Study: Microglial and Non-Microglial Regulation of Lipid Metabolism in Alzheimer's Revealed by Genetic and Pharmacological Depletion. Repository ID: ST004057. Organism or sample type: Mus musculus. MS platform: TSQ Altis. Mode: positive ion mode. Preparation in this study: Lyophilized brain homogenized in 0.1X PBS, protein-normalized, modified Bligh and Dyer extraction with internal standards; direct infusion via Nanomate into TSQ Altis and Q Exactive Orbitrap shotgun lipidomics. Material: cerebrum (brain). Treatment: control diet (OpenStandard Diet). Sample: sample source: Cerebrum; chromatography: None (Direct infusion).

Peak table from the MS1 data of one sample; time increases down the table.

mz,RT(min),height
566.1,0.55,4.0e5
878.3,0.55,3.6e5
871.9,0.55,3.1e5
826.2,0.57,5.3e5
623.6,0.57,4.6e5
629.3,0.57,4.4e5
545.6,0.57,3.4e5
688.8,0.57,3.1e5
973.8,0.57,3.0e5
566.8,0.58,5.0e5
864.9,0.58,4.0e5
647.7,0.58,3.3e5
649.3,0.58,3.2e5
881.9,0.58,3.1e5
604.9,0.58,3.1e5
983.9,0.58,3.1e5
944.3,0.58,3.0e5
582.9,0.60,3.9e5
707.7,0.60,3.3e5
562.4,0.60,3.0e5
892.6,0.62,3.9e5
938.5,0.62,3.3e5
987.6,0.62,3.2e5
875.1,0.62,3.1e5
602.8,0.62,3.1e5
911.3,0.62,3.0e5
952.3,0.62,2.9e5
645.1,0.62,2.9e5
913.6,0.63,6.3e5
624.4,0.63,5.9e5
826.9,0.63,3.5e5
558.5,0.63,3.5e5
575.7,0.63,3.4e5
888.8,0.63,3.3e5
968.9,0.63,3.2e5
686.6,0.63,3.0e5
897.6,0.65,4.7e5
928.6,0.65,3.4e5
870.2,0.67,3.7e5
913.0,0.67,3.5e5
